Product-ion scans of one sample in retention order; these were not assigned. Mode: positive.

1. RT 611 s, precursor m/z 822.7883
peak_mz  Abundance
521.4548  10
522.4594  29
523.4636  33
524.4727  15
525.4767  15
547.4702  20
548.4760  64
549.4816  95
550.4915  89
551.4939  100
576.5071  35
577.5110  50
578.5226  11
579.5236  17

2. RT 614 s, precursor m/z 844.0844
peak_mz  Abundance
547.4596  34
547.4815  15
549.4782  23
571.4632  57
573.4846  79
575.4855  8
575.5103  37
577.5191  100
786.5857  31
786.6204  17
826.6855  10
827.6841  16
827.7213  10
827.7485  10

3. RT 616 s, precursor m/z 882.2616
peak_mz  Abundance
577.8089  13
578.8187  14
579.8198  10
580.8295  6
581.8334  3
599.5075  3
600.5051  5
609.8666  6
610.8764  7
611.8794  5
612.8809  3
613.9037  1
627.5314  1
882.2669  100

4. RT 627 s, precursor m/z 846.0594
peak_mz  Abundance
184.0669  5
184.0823  9
547.4697  34
549.4930  14
572.4513  15
573.4799  39
575.5076  100
758.5723  72
758.6007  11
759.5588  23
759.6000  7
785.6934  7
788.6018  4
829.7346  11

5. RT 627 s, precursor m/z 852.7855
peak_mz  Abundance
550.4907  3
551.4941  6
552.4986  9
553.5013  7
554.5084  2
576.5029  4
577.5066  10
578.5138  15
579.5178  16
580.5264  9
581.5332  6
801.6304  2
817.6677  2
852.7815  100

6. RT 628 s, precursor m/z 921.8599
peak_mz  Abundance
612.8840  9
613.8911  16
614.8947  48
615.8972  88
616.8992  100
617.9014  38
633.8588  12
919.3628  8
921.8538  21

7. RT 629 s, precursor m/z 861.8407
peak_mz  Abundance
264.2729  21
563.4929  19
564.4979  12
575.5005  21
576.5154  18
577.5356  13
587.5894  14
588.4960  15
589.5264  30
605.5944  19
760.6091  14
843.8345  100
844.7501  12
861.8384  45

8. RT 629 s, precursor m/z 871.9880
peak_mz  Abundance
263.2386  30
264.2616  25
573.4937  100
574.5073  15
575.5103  97
576.4930  20
577.5289  30
599.5017  87
600.5302  20
601.5084  79
784.5745  28
853.8991  18
854.7193  24
855.7302  18

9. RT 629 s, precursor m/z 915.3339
peak_mz  Abundance
609.8677  11
610.8723  65
611.8791  67
612.8851  51
613.8915  25
614.8963  4
912.4078  2
915.3323  100

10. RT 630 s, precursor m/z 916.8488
peak_mz  Abundance
610.8723  3
611.8798  41
612.8847  100
613.8912  75
614.8962  14
914.4171  3

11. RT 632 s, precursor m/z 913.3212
peak_mz  Abundance
590.5276  1
591.5283  2
592.5373  2
607.8566  2
608.8591  22
609.8686  23
610.8729  21
611.8792  13
612.8817  8
613.8912  4
894.8564  2
895.8621  4
896.7753  1
913.3231  100

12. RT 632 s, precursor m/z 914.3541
peak_mz  Abundance
592.5348  3
593.5400  3
601.5207  4
608.8646  9
609.8668  88
610.8734  100
611.8774  82
612.8845  49
613.8867  19
615.5363  9
617.5458  5
895.8726  3
896.8602  3
897.7943  2

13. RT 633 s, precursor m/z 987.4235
peak_mz  Abundance
88.1127  12
102.1276  1
603.5355  1
893.7526  1
905.7528  50
929.7620  2
987.4240  100

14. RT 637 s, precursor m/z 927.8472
peak_mz  Abundance
339.2889  13
577.5175  15
578.5223  25
603.5339  59
604.5379  100
605.5502  10
606.5533  17
626.5200  8
627.5349  34
628.5384  72
653.5476  11
654.5508  28
892.7747  9
910.7948  57

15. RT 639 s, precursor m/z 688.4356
peak_mz  Abundance
161.1275  7
189.1669  3
203.1830  3
241.1920  3
279.1535  3
369.3486  100
369.3736  3
392.2793  7
393.2826  10
653.4572  6
671.5409  6
688.4449  3

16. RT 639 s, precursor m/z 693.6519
peak_mz  Abundance
147.1166  2
161.1332  2
369.3515  26
370.3553  88
371.3590  100
372.3618  44
676.5989  4

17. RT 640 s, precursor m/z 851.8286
peak_mz  Abundance
550.4898  3
551.5034  26
552.5068  46
577.5187  56
578.5223  100
580.5384  2
834.7646  2

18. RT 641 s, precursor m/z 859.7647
peak_mz  Abundance
265.2475  4
313.2690  4
529.4996  4
560.5215  4
561.5353  5
562.5279  10
564.5500  12
577.5187  100
579.5291  7
603.5353  67
605.5209  6
758.5796  11
842.7552  7
842.7863  4

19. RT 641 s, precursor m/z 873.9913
peak_mz  Abundance
573.4865  44
574.4758  45
574.5120  17
575.5027  100
576.5027  83
577.5108  31
599.4974  33
600.4807  20
601.5241  49
602.5020  17
602.5353  38
603.5315  19
856.7246  21
856.7590  24

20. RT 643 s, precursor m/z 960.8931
peak_mz  Abundance
88.1136  2
102.1284  13
613.5601  1
673.5145  1
925.7889  3
943.8027  5
960.8869  100

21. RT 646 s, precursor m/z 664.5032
peak_mz  Abundance
179.1750  3
367.3421  3
369.3526  100
377.2423  4
496.2879  3
552.3140  5
552.3379  2
608.3762  10
608.4179  6
629.5284  23
646.5580  3
647.5435  20
647.5939  4

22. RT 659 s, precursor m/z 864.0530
peak_mz  Abundance
563.5398  41
564.5423  100
565.5558  6
566.5590  10
578.5225  5
589.5515  7
590.5630  23
591.5752  5
592.5803  8
603.5379  5
604.5352  9
846.8035  16

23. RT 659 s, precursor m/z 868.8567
peak_mz  Abundance
579.5341  35
580.5375  93
581.5405  100
866.0485  2

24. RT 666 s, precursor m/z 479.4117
peak_mz  Abundance
88.1130  100
89.1162  23

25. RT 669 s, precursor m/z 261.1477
peak_mz  Abundance
88.1147  29
98.9760  65
109.1058  11
124.0271  11
140.0066  12
141.0008  20
156.9806  9
158.9944  15
159.9992  13
160.0102  17
201.0332  34
201.0683  90
242.9660  16
261.1502  100

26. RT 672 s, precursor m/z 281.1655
peak_mz  Abundance
121.0319  4
122.0315  3
123.0327  3
149.0231  56
150.0271  80
151.0284  100
205.0864  3
206.0892  9
207.0912  18
281.1650  22

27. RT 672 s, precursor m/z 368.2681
peak_mz  Abundance
88.1130  100
89.1162  54
90.1202  8
102.0943  3
199.9622  4
266.9911  2
323.3129  8
368.2715  65

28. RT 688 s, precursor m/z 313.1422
peak_mz  Abundance
91.0552  60
105.0289  17
149.0230  100
187.0301  7
195.0100  4
205.0849  30
226.9841  9
230.9377  5
239.0765  4
244.9465  5
269.0355  32
281.2430  3
296.2182  3
313.1432  76

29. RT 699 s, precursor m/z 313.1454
peak_mz  Abundance
91.0547  55
105.0292  21
121.0344  5
149.0227  100
187.0341  13
205.0865  15
205.1082  5
212.1308  4
226.9895  19
239.0684  10
269.0364  35
281.2458  8
296.1869  4
313.1426  42

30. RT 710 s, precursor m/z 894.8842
peak_mz  Abundance
551.5008  5
565.5584  4
579.5352  10
593.5858  49
607.5593  3
621.6173  100
649.6504  6
829.6588  4
859.7132  6
877.7304  2
877.8607  15
894.8745  97

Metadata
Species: Mus musculus
Sample: treatment: control diet; time: 16 weeks of age; strain: C57BL/6; material: plasma
Study: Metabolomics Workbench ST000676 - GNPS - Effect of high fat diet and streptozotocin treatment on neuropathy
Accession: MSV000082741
